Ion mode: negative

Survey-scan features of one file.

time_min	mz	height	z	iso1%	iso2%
0.96	557.950	2.4e2	-	-	-
0.96	540.054	1.6e2	-	-	-
0.96	926.957	1.4e2	-	-	-
0.96	1206.044	1.0e2	1	47	-
0.96	559.952	7.5e1	-	-	-
0.97	972.962	7.4e1	-	-	-
0.98	647.887	1.5e2	-	-	-
0.99	647.892	1.7e2	-	-	-
0.99	133.013	1.2e2	-	-	-
1.00	115.004	7.4e1	-	-	-
1.04	377.040	3.6e2	-	-	-
1.12	423.025	7.3e1	-	-	-
1.27	424.022	5.8e2	1	17	-
1.27	423.028	5.5e2	-	-	-
1.27	358.025	1.5e2	-	-	-
1.27	883.008	1.3e2	-	-	-
1.27	557.947	8.4e1	-	-	-
1.34	337.078	8.3e1	-	-	-
1.43	344.031	1.5e2	-	-	-
1.47	358.989	1.9e2	-	-	-
1.47	359.994	1.8e2	-	-	-
1.47	666.065	1.1e2	-	-	-
1.47	254.079	1.0e2	-	-	-
1.47	307.081	9.6e1	-	-	-
1.48	306.074	5.4e2	-	-	-
1.48	272.087	1.7e2	-	-	-
1.48	254.076	9.7e1	-	-	-
1.48	667.071	7.9e1	-	-	-
1.53	540.051	3.2e2	-	-	-
1.60	436.039	3.3e2	1	17	22
1.86	763.218	1.3e2	1	28	18
1.89	649.091	7.7e1	-	-	-
1.89	611.139	1.4e3	1	26	16
1.89	513.145	1.8e2	1	22	-
1.89	664.054	1.5e2	-	-	-
1.97	645.184	1.2e2	-	-	-
1.97	515.163	1.1e2	1	24	-
1.98	763.213	8.6e1	-	-	-
2.00	450.054	2.6e2	-	-	-
2.01	647.199	1.2e2	-	-	-
2.10	645.188	8.8e1	-	-	-
2.15	611.137	8.0e1	-	-	-
2.32	536.109	6.7e2	1	23	16
2.39	464.067	8.7e2	1	18	-
2.39	481.054	1.8e2	-	-	-
2.41	224.055	2.2e2	-	-	-
2.47	303.069	7.8e1	-	-	-
2.57	477.028	1.5e2	-	-	-
2.57	338.087	9.6e1	-	-	-
2.58	408.027	5.4e2	-	-	-
2.58	407.033	5.0e2	-	-	-
2.58	479.040	2.6e2	1	25	17
2.58	463.047	2.2e2	-	-	-
2.58	409.035	7.9e1	-	-	-
2.59	422.024	3.3e2	-	-	-
2.59	477.023	1.4e2	-	-	-
2.67	374.056	5.4e2	1	15	-
2.67	322.093	7.9e1	-	-	-
2.77	508.100	7.5e1	-	-	-
2.87	479.083	1.2e3	-	-	-
2.87	480.082	1.1e3	1	18	8
2.87	577.004	2.0e2	-	-	-
2.87	414.086	1.9e2	-	-	-
2.87	197.044	7.3e1	-	-	-
2.97	727.191	1.6e2	1	43	-
3.13	436.038	4.1e2	1	18	-
3.13	421.048	2.8e2	-	-	-
3.14	508.094	4.3e2	1	21	18
3.14	422.046	2.2e2	-	-	-
3.16	323.130	5.6e2	-	-	-
3.16	324.139	9.9e1	-	-	-
3.20	384.977	8.6e1	-	-	-
3.21	286.064	1.5e2	-	-	-
3.21	153.018	7.2e1	-	-	-
3.22	161.081	1.2e2	-	-	-
3.31	551.175	1.4e2	1	31	-
3.36	591.020	3.3e2	1	38	-
3.37	1038.123	5.9e2	1	43	40
3.37	1007.196	2.0e2	1	54	-
3.37	1009.179	2.0e2	-	-	-
3.37	1023.163	1.0e2	1	43	48
3.37	1043.137	7.1e1	-	-	-
3.37	494.087	5.1e3	1	13	-
3.37	985.207	3.4e3	1	37	35
3.37	492.620	2.0e3	-	-	-
3.37	428.098	1.4e3	1	24	15
3.37	492.429	6.1e2	-	-	-
3.37	1532.244	4.5e2	1	70	70
3.37	496.108	3.4e2	-	-	-
3.37	1531.243	2.8e2	-	-	-
3.37	1478.325	1.6e2	1	59	-
3.37	1136.094	1.2e2	-	-	-
3.38	572.058	1.0e3	1	18	18
3.38	290.983	1.6e2	-	-	-
3.38	905.265	7.1e1	-	-	-
3.39	940.159	1.2e3	1	39	34
3.39	860.206	2.4e2	1	40	-
3.39	1487.193	2.0e2	1	85	85
3.40	993.077	2.9e2	1	47	34
3.40	962.146	1.1e2	-	-	-
3.40	964.126	1.0e2	-	-	-
3.41	448.046	2.3e3	-	-	-
3.41	450.047	2.8e2	-	-	-
3.41	479.042	2.0e2	-	-	-
3.41	895.112	1.4e2	-	-	-
3.41	388.072	1.3e2	1	22	-
3.41	1442.153	1.2e2	-	-	-
3.41	463.046	7.7e1	-	-	-
3.41	1441.147	7.1e1	-	-	-
3.42	450.051	2.6e2	-	-	-
3.42	815.154	1.4e2	1	54	-
3.42	917.084	8.4e1	-	-	-
3.42	451.047	1.9e2	-	-	-
3.42	545.969	1.0e2	-	-	-
3.44	223.059	2.1e2	-	-	-
3.52	388.072	6.0e2	1	16	13
3.54	446.116	1.7e2	-	-	-
3.54	624.144	9.1e1	-	-	-
3.56	755.204	7.2e1	-	-	-
3.70	508.095	4.1e2	-	-	-
3.70	509.104	8.4e1	-	-	-
3.75	739.203	2.0e3	1	33	10
3.75	838.137	9.4e1	-	-	-
3.75	839.128	9.1e1	-	-	-
3.80	434.059	1.9e2	-	-	-
3.80	450.055	1.6e2	1	19	-
3.81	466.084	1.0e2	-	-	-
3.83	396.171	1.3e2	-	-	-
3.83	860.121	1.0e2	-	-	-
3.84	205.043	1.3e3	-	-	-
3.84	386.111	1.2e3	-	-	-
3.84	824.142	6.8e2	1	49	17
3.84	247.058	4.9e2	-	-	-
3.84	871.153	4.0e2	1	39	46
3.84	530.034	3.8e2	-	-	-
3.84	190.024	3.6e2	1	15	-
3.84	1210.266	3.3e2	1	88	43
3.84	387.122	2.5e2	-	-	-
3.84	206.054	2.5e2	-	-	-
3.84	551.175	2.5e2	1	31	-
3.84	164.045	2.0e2	-	-	-
3.84	265.071	1.9e2	-	-	-
3.84	325.091	1.8e2	1	17	-
3.84	224.065	1.7e2	1	18	-
3.84	861.129	1.0e2	-	-	-
3.84	248.066	9.6e1	-	-	-
3.84	427.106	8.2e1	-	-	-
3.84	501.078	7.1e1	-	-	-
3.85	531.039	2.6e2	-	-	-
3.85	769.220	1.6e2	1	35	94
3.85	520.988	9.0e1	-	-	-
3.85	607.161	7.5e1	-	-	-
3.85	862.118	7.3e1	-	-	-
3.86	509.978	7.9e1	-	-	-
3.88	468.150	8.1e1	-	-	-
3.88	593.144	7.6e1	-	-	-
3.89	232.072	1.9e2	-	-	-
3.92	493.055	2.3e2	-	-	-
3.92	575.977	2.0e2	1	31	-
3.92	477.037	4.3e3	-	-	-
3.92	478.055	1.5e3	-	-	-
3.92	479.057	1.1e3	1	18	30
3.92	873.161	2.8e2	1	44	39
3.92	525.045	7.1e1	-	-	-
3.93	509.056	3.0e2	1	24	19
3.95	506.112	1.3e3	1	23	21
3.96	389.121	1.3e2	-	-	-
3.97	551.175	8.7e1	-	-	-
3.98	385.101	1.9e3	-	-	-
3.98	205.047	5.8e2	1	14	-
3.98	223.058	4.6e2	-	-	-
3.98	386.113	4.3e2	-	-	-
3.98	609.143	2.7e2	1	34	-
3.98	484.030	2.3e2	1	38	-
3.98	247.060	2.1e2	-	-	-
3.98	190.025	1.3e2	-	-	-
3.98	473.999	8.8e1	-	-	-
3.98	164.047	7.4e1	-	-	-
4.00	519.186	1.3e2	-	-	-
4.01	681.230	8.7e1	1	42	-
4.02	431.192	2.9e2	-	-	-
4.03	484.101	9.4e1	-	-	-
4.04	193.049	8.4e1	-	-	-
4.09	474.108	1.0e2	-	-	-
4.17	460.129	3.3e2	1	17	13
4.26	594.150	9.3e2	1	27	-
4.26	646.056	7.8e1	-	-	-
4.27	593.139	3.1e3	-	-	-
4.27	322.091	1.3e2	-	-	-
4.27	693.069	1.2e2	-	-	-
4.38	753.226	9.5e1	1	48	-
4.39	480.099	1.7e2	-	-	-
4.41	582.092	8.4e1	-	-	-
4.46	797.320	1.1e2	-	-	-
4.46	813.319	9.8e1	-	-	-
4.51	480.054	2.0e3	1	25	17
4.51	479.059	6.4e2	-	-	-
4.51	509.052	1.6e2	-	-	-
4.51	575.981	1.4e2	-	-	-
4.52	446.038	1.1e3	-	-	-
